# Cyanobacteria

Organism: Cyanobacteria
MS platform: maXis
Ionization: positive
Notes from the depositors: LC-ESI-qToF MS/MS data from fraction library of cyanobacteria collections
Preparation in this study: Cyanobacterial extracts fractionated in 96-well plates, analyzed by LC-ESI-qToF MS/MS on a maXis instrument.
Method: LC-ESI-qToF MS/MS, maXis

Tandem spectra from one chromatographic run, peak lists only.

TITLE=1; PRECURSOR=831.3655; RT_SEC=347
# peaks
367.2252,100.0%
427.2465,99.9%
368.2287,34.2%
428.2505,33.6%
369.2309,6.4%
429.2607,5.8%
307.2030,5.6%

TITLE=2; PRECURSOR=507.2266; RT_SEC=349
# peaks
367.2237,100.0%
427.2444,92.1%
428.2505,39.3%
368.2252,22.3%
307.2067,8.6%
429.2536,7.1%
369.2340,5.4%
160.8791,5.2%
443.2255,4.5%
226.9583,4.4%
308.2065,4.4%
505.3126,4.4%
429.3117,4.2%
377.1473,4.0%
427.3553,3.9%
342.2289,3.8%
227.1502,3.7%
309.1883,3.7%

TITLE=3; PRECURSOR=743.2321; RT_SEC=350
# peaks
725.3365,100.0%
377.1722,94.3%
359.1598,68.2%
647.3318,59.8%
676.3035,59.1%
409.1932,55.8%
521.2070,55.1%
593.2312,53.4%
367.2289,52.4%
555.1768,51.4%
693.3100,48.0%
675.3113,47.6%
595.2081,44.6%
427.2444,42.6%
547.2371,42.6%
172.0241,41.6%
154.1207,40.5%
282.1359,40.5%

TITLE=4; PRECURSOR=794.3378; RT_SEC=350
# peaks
722.4028,100.0%
391.2734,57.5%
625.3463,57.5%
723.4083,56.8%
427.2438,51.1%
582.2036,47.5%
725.3939,42.6%
429.7213,39.7%
236.9090,34.7%
443.2185,34.7%
599.3427,34.0%
393.2944,33.3%
519.0667,33.3%
133.0868,32.6%
437.2444,32.6%
513.2893,31.9%
552.0881,31.9%
464.9254,31.2%

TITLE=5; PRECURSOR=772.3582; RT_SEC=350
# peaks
367.2197,100.0%
180.1023,70.4%
311.2001,66.8%
449.2596,61.2%
334.2065,60.4%
198.1131,52.4%
427.2496,52.0%
368.2261,48.0%
170.1189,45.2%
659.4070,40.8%
562.3408,35.6%
403.2624,35.2%
480.3038,30.8%
631.4138,30.8%
450.2690,28.0%
197.1266,26.4%
312.2052,26.4%
443.2113,26.4%

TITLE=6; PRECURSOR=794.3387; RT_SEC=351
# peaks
722.4071,100.0%
723.4063,55.5%
724.4199,21.0%
367.2241,18.5%
792.4942,17.9%
589.3362,16.8%
766.4667,16.4%
625.3509,14.1%
758.8420,12.2%
303.1133,12.0%
627.3586,11.6%
721.7979,11.3%
315.1683,10.9%
366.1541,10.9%
371.3390,10.9%
377.2479,10.9%
658.4006,10.9%
391.2786,10.5%

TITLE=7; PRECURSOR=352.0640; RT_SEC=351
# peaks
149.9955,100.0%
271.0707,100.0%
333.1648,93.1%
179.0571,91.3%
128.0646,87.9%
160.1348,84.4%
336.2007,84.4%
109.1033,82.7%
308.7547,82.7%
249.1514,77.6%
337.2595,77.6%
131.0814,75.8%
151.1137,75.8%
121.0962,72.4%
193.1090,72.4%
218.1753,72.4%
275.0755,72.4%
149.1001,70.7%

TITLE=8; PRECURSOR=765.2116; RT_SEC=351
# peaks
691.2966,100.0%
703.3372,66.4%
594.2097,38.9%
704.3356,38.5%
427.2451,36.7%
692.2946,31.9%
550.2253,29.1%
747.3259,25.1%
428.2466,24.1%
450.1963,22.4%
693.2970,17.1%
367.2211,16.4%
551.2241,12.6%
595.2100,12.3%
673.3015,12.1%
735.3212,11.9%
706.3293,11.5%
368.2252,10.4%

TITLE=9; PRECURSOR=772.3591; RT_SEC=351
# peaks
446.1022,100.0%
198.1129,67.5%
311.1961,54.8%
410.1265,48.8%
768.3357,40.8%
180.1006,35.0%
367.2237,32.9%
769.3387,31.3%
352.2142,28.3%
448.0953,26.5%
447.1102,23.5%
412.1263,23.0%
234.1484,22.4%
197.1275,20.7%
562.3490,19.6%
544.3360,18.4%
182.1092,18.0%
449.2626,18.0%

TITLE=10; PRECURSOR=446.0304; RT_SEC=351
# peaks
410.1263,100.0%
412.1228,78.1%
411.1307,44.0%
413.1230,18.0%
443.2872,11.7%
136.1109,8.9%
179.0863,8.9%
374.1432,8.3%
245.1195,7.5%
205.0505,6.9%
361.8265,6.9%
444.2123,6.9%
384.2196,6.8%
170.0774,6.6%
383.2190,6.6%
198.8806,6.3%
444.2771,6.3%
341.1881,6.2%

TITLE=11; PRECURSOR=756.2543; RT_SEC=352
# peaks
427.2455,100.0%
367.2255,79.4%
428.2480,27.8%
368.2278,22.6%
429.2569,12.2%
424.1189,10.5%
426.1207,9.1%
307.2031,8.3%
427.1167,6.8%
425.1205,5.6%
446.0946,5.2%
369.2289,4.7%
428.1170,4.6%
157.0447,4.5%
429.1101,3.8%
395.0909,3.4%
392.0896,3.3%
413.9399,3.3%

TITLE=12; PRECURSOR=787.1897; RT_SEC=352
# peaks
523.1241,100.0%
691.2988,77.0%
713.2799,47.4%
692.2998,36.1%
693.2970,20.7%
524.1259,20.3%
525.1207,16.4%
714.2813,14.9%
715.2831,12.4%
681.2542,11.2%
526.1253,9.1%
769.3040,7.0%
716.2820,6.5%
382.0428,5.5%
501.1415,4.9%
694.3018,4.7%
365.1310,4.1%
767.3137,3.9%

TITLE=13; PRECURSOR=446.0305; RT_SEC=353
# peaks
410.1262,100.0%
412.1237,55.5%
411.1301,23.4%
413.1375,6.5%
146.0859,6.0%
414.1309,5.6%
404.1335,5.3%
421.3082,4.9%
374.1359,4.8%
199.1755,4.7%
367.2343,4.0%
409.1149,4.0%
283.1969,3.9%
364.0938,3.9%
229.9631,3.9%
444.2337,3.9%
134.9783,3.6%
194.0975,3.6%

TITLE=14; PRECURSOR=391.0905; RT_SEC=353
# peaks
382.1500,100.0%
220.0125,94.6%
383.1476,53.4%
305.1026,45.8%
154.1240,44.5%
274.0593,42.9%
327.0808,40.4%
360.1468,38.7%
272.0735,37.8%
296.0927,37.0%
211.0131,36.6%
360.6513,34.5%
221.0214,32.4%
233.0359,29.4%
271.0734,29.4%
269.0493,29.0%
373.1413,28.1%
389.2633,27.3%

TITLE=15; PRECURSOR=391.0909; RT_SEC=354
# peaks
382.1529,100.0%
296.0919,38.6%
154.1225,32.4%
240.0315,32.1%
383.1569,31.3%
361.1427,30.2%
305.0991,27.7%
220.0128,26.8%
263.0460,22.4%
271.0728,22.1%
279.0732,21.8%
386.1694,21.0%
254.0452,19.6%
250.0550,18.4%
242.0308,17.0%
278.0901,17.0%
351.1724,17.0%
272.0905,16.8%

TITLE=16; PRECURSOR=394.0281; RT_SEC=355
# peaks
391.1537,100.0%
391.6558,51.9%
392.1555,26.1%
382.6503,25.7%
382.1468,25.1%
326.0899,20.9%
360.6541,12.7%
220.0143,12.1%
300.0773,11.9%
360.1407,10.6%
295.0887,10.5%
338.0749,9.6%
392.0191,9.5%
229.0435,8.0%
361.1543,8.0%
296.0978,7.9%
240.0353,7.8%
260.0687,7.6%

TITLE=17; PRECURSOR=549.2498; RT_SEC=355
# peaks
349.1731,100.0%
403.2444,55.5%
321.1789,54.4%
487.3390,42.5%
249.1225,24.7%
350.1768,23.3%
421.2323,22.9%
365.1669,21.4%
505.3425,20.6%
322.1775,15.0%
506.3514,10.7%
319.1833,9.8%
465.2352,9.6%
376.2488,9.4%
250.1256,9.1%
293.1832,8.6%
488.3413,8.6%
476.2743,8.4%

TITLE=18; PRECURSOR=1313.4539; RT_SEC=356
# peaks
787.3154,100.0%
788.3197,41.1%
789.3158,24.4%
790.3113,5.2%
549.3506,3.2%

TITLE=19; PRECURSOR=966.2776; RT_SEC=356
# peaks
548.3295,100.0%
549.3363,14.4%
550.3408,7.7%
669.3303,3.8%
749.3104,3.4%
878.3936,3.4%
963.6780,3.2%
363.2129,3.0%
444.3062,3.0%

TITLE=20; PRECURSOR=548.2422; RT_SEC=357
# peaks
349.1745,100.0%
321.1791,54.6%
249.1216,48.2%
421.2328,30.3%
487.3390,27.5%
350.1758,24.0%
319.1893,20.4%
404.2463,18.6%
403.2448,15.5%
365.1671,15.4%
267.1346,13.8%
505.3477,9.9%
476.2719,9.2%
322.1828,8.9%
477.2801,8.0%
375.2566,7.8%
339.1879,6.1%
320.1927,6.0%

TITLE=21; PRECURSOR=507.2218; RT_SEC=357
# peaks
427.2443,100.0%
505.3135,84.3%
341.2325,58.4%
433.8029,43.3%
265.1756,42.1%
428.2439,42.1%
411.7894,38.8%
433.2343,38.2%
433.7532,37.6%
440.7012,36.5%
418.2408,36.0%
459.3017,34.3%
437.2644,33.7%
146.0907,31.5%
172.1180,30.9%
497.8279,30.9%
210.1248,30.4%
401.1471,30.4%

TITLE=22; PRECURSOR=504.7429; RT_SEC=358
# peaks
427.2428,100.0%
433.2407,28.6%
496.3156,23.1%
429.2494,22.9%
164.1092,18.3%
291.1679,16.3%
254.1545,16.1%
502.4230,15.6%
495.2885,15.3%
210.1133,14.8%
496.8274,14.3%
497.3364,14.1%
502.3365,14.1%
376.2094,13.8%
177.1109,13.6%
155.0948,13.3%
349.1658,13.3%
443.1524,13.3%

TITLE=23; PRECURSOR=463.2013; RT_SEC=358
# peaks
460.8094,100.0%
461.3160,96.2%
193.0211,78.9%
461.2862,76.9%
196.0481,71.1%
386.0974,63.5%
287.1534,59.6%
460.3524,59.6%
211.1534,56.7%
248.1388,56.7%
404.2545,54.8%
177.1140,53.8%
333.7110,51.9%
111.0502,50.9%
155.1002,50.9%
386.8631,50.9%
282.7023,50.0%
178.1243,49.0%

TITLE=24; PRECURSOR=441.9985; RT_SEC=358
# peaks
383.2058,100.0%
248.1200,59.3%
366.1081,48.7%
280.2187,46.9%
153.0995,46.0%
412.0489,46.0%
168.1038,44.2%
110.1035,41.6%
425.2555,41.6%
105.0681,40.7%
128.9560,40.7%
340.2521,39.8%
133.0965,37.2%
282.9901,37.2%
172.1054,36.3%
410.1326,35.4%
435.1560,35.4%
125.1300,34.5%

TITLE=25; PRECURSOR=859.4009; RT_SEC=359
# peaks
442.0707,100.0%
444.0695,93.2%
443.0872,66.7%
428.2522,48.0%
349.1815,40.7%
367.2217,35.2%
334.2673,29.7%
857.5824,29.2%
143.1146,27.4%
368.2280,27.4%
548.3318,26.9%
441.9647,26.0%
177.1061,23.7%
829.2956,23.7%
448.4427,23.3%
635.3824,22.4%
283.1775,21.9%
389.2816,21.9%

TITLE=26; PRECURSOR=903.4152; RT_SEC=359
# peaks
444.0715,100.0%
480.0499,66.4%
900.6176,52.2%
482.0591,46.0%
485.0959,46.0%
355.2009,45.1%
446.1240,45.1%
444.2054,43.4%
652.2853,42.5%
158.9749,40.7%
329.1793,39.8%
448.0720,39.8%
502.2976,39.8%
181.1244,38.9%
636.3007,38.9%
801.4395,38.9%
360.2135,38.1%
427.2379,38.1%

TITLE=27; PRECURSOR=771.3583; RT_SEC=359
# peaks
767.5334,100.0%
197.1341,75.6%
349.2039,74.3%
767.3387,73.0%
233.1185,68.9%
751.4740,67.6%
221.1072,64.9%
235.0059,64.9%
226.1745,62.1%
310.0893,62.1%
690.1398,62.1%
93.0661,60.8%
184.0631,60.8%
214.9988,60.8%
374.2793,60.8%
692.3842,60.8%
368.0959,59.4%
362.2338,56.7%

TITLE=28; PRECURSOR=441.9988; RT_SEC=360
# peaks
383.1913,100.0%
440.2863,95.8%
410.1229,76.0%
154.0883,61.5%
258.9803,61.5%
273.1163,59.4%
199.1226,57.3%
293.1377,57.3%
366.1248,57.3%
422.1427,57.3%
222.1023,56.2%
240.1212,56.2%
212.2303,53.1%
440.1343,52.1%
232.0685,51.0%
326.1933,51.0%
145.1018,50.0%
407.2002,50.0%

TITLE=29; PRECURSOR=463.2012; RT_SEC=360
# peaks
430.0516,100.0%
460.3195,95.0%
461.2834,77.6%
141.0275,50.3%
460.0468,47.2%
460.0855,46.0%
172.9338,39.8%
412.1942,39.2%
144.0802,37.9%
445.2459,37.9%
132.0770,37.3%
265.1745,35.4%
141.0464,34.8%
311.2009,34.8%
460.7696,34.2%
195.0221,33.5%
292.2282,33.5%
460.2712,33.5%

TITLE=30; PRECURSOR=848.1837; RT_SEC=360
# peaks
427.2455,100.0%
367.2245,63.0%
428.2481,22.6%
368.2272,19.0%
307.2043,17.8%
308.2095,10.5%
429.2523,7.1%
443.2170,4.2%
443.0746,4.0%
325.2160,3.3%

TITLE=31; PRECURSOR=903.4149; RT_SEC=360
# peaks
899.6114,100.0%
478.0105,97.5%
482.0524,78.0%
131.0864,50.0%
492.0490,47.5%
831.3709,45.8%
479.0028,44.9%
468.8656,43.2%
901.4747,43.2%
215.0921,42.4%
322.9527,40.7%
901.5463,40.7%
883.5053,39.8%
443.2162,39.0%
642.2923,39.0%
651.2794,39.0%
446.0906,38.2%
694.3854,38.2%

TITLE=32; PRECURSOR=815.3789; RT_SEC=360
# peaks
427.2466,100.0%
361.2271,95.9%
318.2464,78.1%
812.4908,76.7%
425.2308,75.4%
585.1528,72.6%
373.0791,71.3%
213.0949,69.9%
196.0628,68.5%
303.1720,68.5%
669.9042,68.5%
132.0541,67.1%
480.0358,67.1%
569.2204,67.1%
325.2094,65.8%
301.1808,64.4%
414.1436,64.4%
445.0780,63.0%

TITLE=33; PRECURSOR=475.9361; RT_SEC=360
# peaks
474.0192,100.0%
289.1798,15.5%
474.3520,13.7%
311.1974,13.5%
121.1031,13.3%
128.0379,13.1%
339.1561,12.8%
153.0157,12.4%
441.2663,12.0%
125.0988,11.8%
411.2293,11.8%
474.2970,11.8%
455.3794,11.5%
445.2879,11.3%
176.9763,11.1%
237.0049,11.1%
276.9937,10.9%
242.0706,10.7%

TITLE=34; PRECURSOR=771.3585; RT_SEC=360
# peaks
427.2483,100.0%
769.4600,94.1%
158.9698,92.9%
444.0641,90.6%
269.1618,83.5%
143.0717,80.0%
395.3230,67.0%
760.0069,67.0%
320.2639,64.7%
343.2283,64.7%
423.2881,60.0%
307.2192,57.6%
347.2321,57.6%
498.8918,57.6%
199.0833,56.5%
232.0321,56.5%
476.0127,56.5%
356.2516,55.3%

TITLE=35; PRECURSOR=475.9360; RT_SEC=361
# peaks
474.0166,100.0%
441.2677,8.4%
474.0936,7.7%
474.2705,6.1%
473.2936,5.6%
290.9374,5.2%
306.1665,4.9%
455.2643,4.7%
405.1747,4.5%
133.0844,4.5%
236.0927,4.5%
450.7498,4.5%
242.9442,4.4%
166.1025,4.2%
428.9393,4.1%
446.1528,4.1%
189.0908,3.9%
443.2953,3.9%

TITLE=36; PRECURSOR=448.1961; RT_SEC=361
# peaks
420.0084,100.0%
434.2689,55.1%
434.7680,52.2%
398.7473,46.4%
446.0617,38.5%
267.1411,37.9%
399.2574,36.4%
232.0285,35.3%
384.7379,35.3%
378.2287,35.0%
191.0031,34.4%
412.1251,32.9%
399.2303,30.9%
426.2672,28.0%
328.1980,26.8%
445.0779,25.4%
377.7258,25.1%
435.2734,25.1%

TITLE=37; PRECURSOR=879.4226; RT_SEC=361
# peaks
427.2448,100.0%
367.2251,49.9%
428.2460,35.0%
307.2060,10.9%
368.2262,10.7%
474.0141,8.3%
288.9237,7.9%
476.0157,7.9%
851.5466,7.0%
730.4155,6.8%
651.2548,6.5%
478.0115,6.3%
815.5079,6.3%
429.2462,5.8%
216.1467,5.7%
386.2406,5.7%
876.5167,5.6%
477.0072,5.3%

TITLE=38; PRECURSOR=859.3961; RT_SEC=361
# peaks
857.5828,100.0%
268.1679,53.7%
744.4949,32.8%
477.3443,25.8%
449.3500,23.0%
406.3043,19.4%
442.0648,18.4%
349.2871,17.9%
444.0648,17.9%
617.4274,17.7%
169.0986,16.6%
380.2884,16.0%
645.4302,14.3%
646.4288,12.8%
210.2227,12.4%
381.2513,12.4%
830.5851,12.2%
478.3434,11.7%

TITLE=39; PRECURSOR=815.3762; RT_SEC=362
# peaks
811.5632,100.0%
427.2391,86.4%
812.5665,86.4%
655.3422,75.3%
568.2233,69.1%
277.1425,67.9%
363.2594,67.9%
474.0274,64.2%
190.0195,61.7%
254.1358,60.5%
446.0982,60.5%
725.0479,59.3%
499.2335,58.0%
367.2484,56.8%
615.3348,56.8%
128.9535,55.5%
358.2067,55.5%
364.1549,55.5%

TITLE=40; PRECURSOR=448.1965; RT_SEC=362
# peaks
420.0089,100.0%
378.2272,74.3%
434.2712,72.6%
328.1955,64.4%
412.7538,51.4%
191.0025,46.5%
413.2556,45.0%
434.7754,43.9%
350.2242,43.6%
384.7428,42.9%
439.2626,41.5%
377.7311,36.1%
390.7672,29.9%
439.7615,29.9%
342.2042,29.5%
363.2115,28.8%
258.1373,28.1%
399.2607,27.1%

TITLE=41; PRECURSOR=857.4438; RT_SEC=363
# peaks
477.3437,100.0%
449.3505,69.4%
268.1665,63.1%
169.0971,54.4%
744.4960,52.0%
349.2836,51.8%
854.5808,49.5%
478.3477,46.0%
406.3016,44.5%
645.4368,35.3%
716.5082,32.5%
855.5930,30.8%
745.5143,28.2%
830.5923,26.9%
646.4333,26.7%
235.2054,25.8%
339.2036,24.1%
307.2777,22.4%

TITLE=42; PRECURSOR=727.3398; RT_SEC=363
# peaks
723.5153,100.0%
490.2548,96.6%
457.2968,94.9%
324.2237,83.0%
267.0574,81.4%
427.2441,81.4%
668.3454,79.7%
243.1680,74.6%
133.0851,72.9%
467.8627,72.9%
679.8605,72.9%
105.0682,71.2%
196.0880,71.2%
499.3235,71.2%
512.1386,71.2%
664.4314,71.2%
291.2333,69.5%
389.1680,69.5%

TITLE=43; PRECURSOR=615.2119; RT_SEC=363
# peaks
597.3033,100.0%
437.2608,46.3%
598.3031,32.8%
438.2677,30.2%
463.2455,26.4%
221.0866,20.4%
267.0868,20.4%
448.2651,20.2%
431.2239,20.0%
481.2736,17.8%
448.7675,17.3%
599.3475,16.6%
414.7476,15.2%
395.2522,14.7%
176.0327,13.8%
394.1888,13.8%
544.3036,13.3%
177.1088,13.1%

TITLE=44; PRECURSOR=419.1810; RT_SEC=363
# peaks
390.0673,100.0%
417.2660,83.7%
157.0394,70.7%
164.1086,67.4%
297.1168,63.1%
303.6968,60.9%
265.0581,58.7%
296.0922,58.7%
302.9760,58.7%
416.7537,58.7%
121.0686,57.6%
291.2232,57.6%
198.0657,56.5%
329.0785,55.5%
233.0701,54.4%
356.2294,54.4%
210.1110,53.3%
331.0280,53.3%

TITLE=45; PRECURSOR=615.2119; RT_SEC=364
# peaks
597.3052,100.0%
598.3005,61.8%
448.2694,37.2%
463.2467,37.2%
437.2644,28.0%
448.7664,28.0%
464.2455,27.0%
599.3159,20.6%
613.3384,17.3%
267.0876,17.1%
597.7347,16.3%
177.1168,15.5%
393.1857,15.5%
203.1383,15.0%
310.1526,14.5%
511.3780,14.5%
413.7474,13.7%
449.3115,13.7%

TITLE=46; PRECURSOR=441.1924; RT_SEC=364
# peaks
426.2875,100.0%
438.2561,70.6%
405.7004,47.8%
370.7350,46.3%
285.2038,44.1%
430.3096,41.9%
171.0708,40.5%
149.1420,39.7%
152.1434,39.0%
357.1652,39.0%
367.2044,39.0%
229.0204,37.5%
319.1775,37.5%
430.7720,37.5%
332.1501,36.8%
270.2110,36.0%
439.0877,35.3%
175.1127,34.6%

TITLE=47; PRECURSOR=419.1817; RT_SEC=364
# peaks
416.2403,100.0%
329.0208,67.0%
416.2687,63.1%
311.7104,61.2%
199.0948,55.4%
384.1756,54.4%
180.0951,52.4%
173.1015,51.5%
345.6919,51.5%
416.7600,50.5%
197.1120,49.5%
119.0820,48.6%
257.0719,48.6%
189.0392,46.6%
218.0910,46.6%
355.2274,46.6%
294.0450,45.6%
146.9850,44.7%

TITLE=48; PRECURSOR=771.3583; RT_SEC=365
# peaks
767.5276,100.0%
685.3799,66.1%
750.5023,58.9%
279.2502,50.0%
407.0638,50.0%
470.1375,45.2%
768.5262,43.6%
331.1750,41.9%
136.0928,39.5%
427.0916,39.5%
588.9083,39.5%
388.0890,38.7%
509.1346,38.7%
232.1352,37.9%
354.2152,37.9%
566.8683,37.9%
226.9622,36.3%
368.1493,36.3%

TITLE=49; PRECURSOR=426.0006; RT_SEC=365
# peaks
424.0736,100.0%
388.0990,56.9%
390.0947,49.7%
162.0909,34.2%
389.1032,24.3%
380.2812,21.0%
346.2263,20.8%
392.0844,20.5%
367.2225,19.1%
383.0956,18.9%
235.2088,18.0%
210.2227,17.5%
210.9626,17.5%
187.1316,16.7%
161.0918,16.4%
394.2941,16.1%
227.1780,15.6%
391.0961,15.6%

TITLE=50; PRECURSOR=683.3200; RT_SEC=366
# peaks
161.0993,100.0%
681.3549,94.1%
177.1140,92.7%
280.1454,92.7%
679.4778,91.3%
414.2854,89.8%
476.0406,88.4%
568.4849,76.8%
347.1734,75.3%
332.1679,72.5%
681.5471,72.5%
265.1746,71.0%
301.1774,71.0%
358.1582,71.0%
406.1089,71.0%
456.2249,71.0%
480.2392,71.0%
646.1963,69.5%

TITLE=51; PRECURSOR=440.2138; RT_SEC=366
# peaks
426.2902,100.0%
361.1884,67.3%
383.2164,67.3%
369.7435,61.9%
426.7898,59.1%
438.2412,52.7%
263.1888,51.8%
155.1001,48.2%
376.1948,48.2%
370.2444,47.3%
156.1029,46.4%
215.0834,46.4%
370.7461,46.4%
345.2662,45.5%
158.9598,44.6%
301.1360,44.6%
157.0964,43.6%
427.7950,43.6%

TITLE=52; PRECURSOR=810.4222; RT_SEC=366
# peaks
444.0796,100.0%
247.2076,90.9%
484.8636,83.3%
101.0226,81.9%
133.1057,80.3%
291.2263,80.3%
252.0374,78.8%
153.0231,77.3%
177.1113,75.8%
383.2042,75.8%
517.3341,72.8%
177.1643,71.2%
446.0869,71.2%
463.6841,71.2%
702.2937,71.2%
301.1464,69.7%
273.2118,68.2%
448.1056,68.2%

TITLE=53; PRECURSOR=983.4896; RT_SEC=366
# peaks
879.5519,100.0%
880.5773,73.7%
615.3178,65.7%
616.3143,57.6%
158.9724,56.6%
585.8606,53.5%
326.0244,52.5%
296.1707,51.5%
597.3692,50.5%
388.1909,47.5%
596.3500,46.5%
192.9492,45.5%
175.9534,44.4%
983.5018,44.4%
596.4310,43.4%
640.2970,43.4%
219.0380,42.4%
698.4655,42.4%

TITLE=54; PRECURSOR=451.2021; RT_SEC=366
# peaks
448.7728,100.0%
448.2712,88.3%
449.2719,48.3%
328.1954,10.9%
398.7552,10.8%
384.7367,9.9%
412.7540,6.4%
378.2360,5.8%
425.7675,5.7%
419.2502,5.6%
267.1431,5.5%
413.2536,5.4%
439.2620,5.3%
434.7761,5.1%
434.2718,5.0%
410.7534,4.9%
377.7276,4.9%
152.0715,4.8%

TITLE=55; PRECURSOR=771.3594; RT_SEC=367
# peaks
767.5355,100.0%
768.5441,55.7%
448.7716,29.5%
444.7846,28.6%
685.3789,26.2%
383.2283,25.7%
230.1328,24.8%
353.3019,24.3%
238.1398,23.8%
273.0048,23.3%
658.8934,23.3%
434.2021,22.8%
448.0583,22.8%
189.1295,21.9%
247.1974,21.4%
283.1710,21.4%
507.2959,21.4%
509.2742,21.4%

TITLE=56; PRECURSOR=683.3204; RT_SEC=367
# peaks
597.3273,100.0%
679.4886,98.7%
598.3262,79.8%
217.0959,78.5%
200.1010,75.9%
375.2039,75.9%
448.7927,75.9%
374.1794,67.1%
243.1245,65.8%
357.1425,65.8%
123.1106,64.6%
198.0488,64.6%
549.1960,63.3%
420.2523,60.8%
227.1062,59.5%
318.2502,59.5%
333.1625,59.5%
350.1491,59.5%

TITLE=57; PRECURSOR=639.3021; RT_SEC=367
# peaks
301.1404,100.0%
264.9706,95.3%
243.1277,87.4%
199.1171,82.8%
155.0705,81.2%
207.1365,81.2%
360.9580,79.6%
171.0630,75.0%
260.1320,75.0%
448.2769,73.4%
459.3415,71.9%
387.7013,70.3%
525.2938,70.3%
287.1483,68.7%
364.2763,67.2%
416.2644,67.2%
589.2564,67.2%
596.3215,67.2%

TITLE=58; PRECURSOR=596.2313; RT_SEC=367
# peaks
363.1921,100.0%
364.1904,39.3%
384.1915,30.2%
383.1960,29.5%
402.2034,22.5%
263.1352,22.0%
309.2106,20.9%
582.4098,20.9%
483.2442,18.9%
216.1003,18.4%
484.2441,15.5%
401.2063,15.0%
441.7558,15.0%
319.2241,13.4%
243.1277,12.9%
441.2625,12.9%
468.7841,12.9%
136.0813,12.7%

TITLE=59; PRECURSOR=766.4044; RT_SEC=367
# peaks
247.2028,100.0%
764.3401,88.2%
291.2320,65.2%
749.5132,52.8%
478.0574,41.6%
444.0746,39.3%
177.1155,36.5%
482.0454,36.0%
483.0867,35.4%
616.0765,33.7%
128.9538,32.6%
601.7203,30.9%
481.1862,30.3%
692.5992,30.3%
177.1379,29.8%
295.1308,29.8%
527.2932,28.6%
119.0493,28.1%

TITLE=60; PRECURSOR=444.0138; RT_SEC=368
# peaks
441.2692,100.0%
441.7663,71.1%
367.2287,66.1%
442.2653,51.4%
383.2209,47.3%
368.2281,40.8%
428.2537,35.8%
426.8000,32.1%
376.7318,30.7%
107.9698,29.4%
206.1012,28.9%
383.1583,28.9%
309.2025,28.0%
363.2211,28.0%
118.9538,26.6%
328.2045,26.6%
421.2360,26.6%
278.2672,25.7%

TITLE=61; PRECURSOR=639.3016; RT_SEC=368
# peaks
309.2036,100.0%
171.0663,98.6%
553.3038,97.3%
255.1111,77.0%
350.7079,74.3%
275.1526,73.0%
353.2089,73.0%
147.1127,71.6%
258.1391,68.9%
183.1008,67.5%
287.1507,67.5%
377.2263,67.5%
191.1461,66.2%
214.1192,66.2%
248.2080,66.2%
262.1926,66.2%
357.1406,66.2%
210.1933,64.9%

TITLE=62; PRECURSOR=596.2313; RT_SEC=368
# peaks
582.3928,100.0%
363.1868,99.0%
484.2433,37.7%
173.0767,36.2%
401.1976,35.2%
583.4028,30.2%
485.2496,26.6%
155.0721,26.1%
377.7443,26.1%
196.1293,25.6%
159.0804,24.6%
293.1244,24.6%
380.2001,24.6%
453.3949,24.6%
593.3472,24.1%
504.1816,23.6%
594.2242,23.1%
128.0426,22.6%

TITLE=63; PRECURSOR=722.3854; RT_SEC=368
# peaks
444.0873,100.0%
446.0931,49.8%
705.4791,46.3%
445.0907,32.7%
301.1384,31.7%
133.0897,29.8%
292.2377,27.0%
247.2069,25.7%
655.3859,18.4%
177.1099,17.5%
191.1103,17.5%
335.2614,16.8%
645.6912,16.8%
193.1208,16.5%
199.0414,16.5%
447.1141,16.2%
490.7704,16.2%
163.1099,15.9%

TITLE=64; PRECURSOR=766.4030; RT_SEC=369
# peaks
764.3406,100.0%
133.0851,88.3%
247.2033,73.8%
446.0846,69.9%
480.0408,68.9%
444.0810,67.0%
291.2337,65.0%
482.0489,62.1%
345.2073,56.3%
214.1188,54.4%
447.0789,51.4%
589.2372,50.5%
683.4636,50.5%
231.0151,49.5%
239.1604,49.5%
733.3184,49.5%
261.1754,48.5%
310.1421,48.5%

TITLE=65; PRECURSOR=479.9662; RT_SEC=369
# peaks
444.0681,100.0%
442.0714,97.7%
478.0486,48.1%
443.0755,39.0%
445.0726,26.6%
446.0651,24.3%
194.9991,19.6%
111.0431,17.8%
424.7991,15.1%
251.0252,13.5%
95.0946,8.8%
201.0987,8.5%
426.3069,8.3%
157.0411,8.0%
196.0100,7.8%
325.7446,7.6%
257.1463,7.3%
342.2341,7.2%

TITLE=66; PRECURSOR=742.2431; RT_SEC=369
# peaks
724.3557,100.0%
725.3588,41.0%
726.3554,32.1%
322.1812,21.7%
294.1877,17.4%
378.1621,17.1%
478.0464,17.1%
693.3274,15.8%
427.2441,15.6%
648.3129,15.6%
727.3553,15.4%
164.1043,14.7%
345.0854,14.3%
197.0784,13.9%
646.3348,13.9%
479.0500,13.2%
325.2169,12.8%
409.1986,12.8%

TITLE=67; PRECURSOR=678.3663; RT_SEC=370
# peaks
661.4525,100.0%
247.2095,71.6%
291.2329,57.0%
165.0919,55.6%
480.0456,55.0%
662.4509,55.0%
133.0846,53.0%
676.4162,44.4%
158.0205,39.7%
419.2221,39.1%
178.2067,38.4%
463.2429,37.1%
227.1091,35.1%
473.2620,35.1%
664.2514,35.1%
115.0753,34.4%
131.0682,34.4%
205.1480,33.8%

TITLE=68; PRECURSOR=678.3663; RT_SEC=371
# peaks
247.2037,100.0%
661.4481,80.0%
291.2310,73.6%
662.4651,49.1%
248.2115,40.9%
133.0862,37.3%
166.0926,34.5%
292.2370,31.4%
235.1365,30.4%
331.1869,26.8%
93.0692,26.4%
417.2434,26.4%
659.7466,25.5%
121.0673,25.0%
397.1928,24.1%
142.0242,23.6%
178.1165,23.6%
529.6717,23.6%

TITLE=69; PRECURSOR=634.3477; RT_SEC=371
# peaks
617.4368,100.0%
247.2085,39.1%
573.4096,38.7%
291.2381,31.3%
177.1077,30.0%
618.4338,25.7%
343.1954,25.2%
443.2794,24.3%
554.3326,24.3%
179.1403,22.6%
491.2891,22.6%
246.1620,22.2%
359.1322,22.2%
362.9378,21.7%
444.0799,21.7%
127.1525,21.3%
219.1265,21.3%
570.3275,21.3%

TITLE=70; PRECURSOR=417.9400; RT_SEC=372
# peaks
416.0149,100.0%
119.0841,57.5%
416.2441,55.9%
247.1324,50.9%
272.1802,43.3%
338.2420,42.5%
416.4025,42.5%
202.1271,41.7%
319.2343,41.7%
160.0858,40.0%
248.8604,40.0%
276.1303,40.0%
287.1661,38.3%
338.1268,37.5%
379.1571,37.5%
207.0907,36.7%
211.1217,35.8%
317.1721,35.8%

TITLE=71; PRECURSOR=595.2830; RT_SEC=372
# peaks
509.2716,100.0%
575.4028,89.3%
243.1187,63.3%
510.2772,63.3%
315.1877,47.9%
173.0730,46.1%
375.2062,46.1%
183.1045,45.0%
155.0683,44.3%
347.1626,42.0%
257.1471,40.2%
576.4700,40.2%
227.1246,39.1%
171.0639,38.5%
215.0916,38.5%
591.4331,37.8%
370.1381,37.3%
582.3954,34.3%

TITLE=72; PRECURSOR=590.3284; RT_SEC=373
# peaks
573.3989,100.0%
291.2371,23.4%
574.4132,22.8%
575.3989,17.8%
312.1971,17.4%
447.2520,16.6%
121.0652,14.8%
284.0226,13.0%
247.2060,12.4%
165.0891,12.0%
180.0552,11.6%
398.7733,11.6%
191.1463,10.8%
257.0601,10.8%
401.1968,10.6%
447.2815,10.6%
467.3385,10.6%
177.1141,10.4%

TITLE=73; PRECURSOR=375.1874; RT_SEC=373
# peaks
284.1667,100.0%
301.1412,94.0%
163.0909,87.9%
372.7265,86.4%
300.1362,78.8%
346.1697,78.8%
317.2116,74.3%
169.1015,66.7%
313.0718,66.7%
337.0568,66.7%
189.0832,65.2%
275.0078,65.2%
120.0786,63.6%
200.0644,62.1%
373.2299,62.1%
177.0773,60.6%
338.1252,60.6%
149.0596,59.1%

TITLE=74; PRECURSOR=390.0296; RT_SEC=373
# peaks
354.1183,100.0%
352.1215,94.1%
388.0977,58.7%
353.1227,25.1%
355.1205,23.3%
356.1196,13.0%
223.0617,6.1%
353.4249,5.3%
353.1758,5.0%
351.1930,5.0%
373.2107,5.0%
108.9626,4.9%
356.1736,4.9%
318.1431,4.8%
354.8732,4.8%
374.2801,4.8%
110.0975,4.7%
177.1223,4.7%
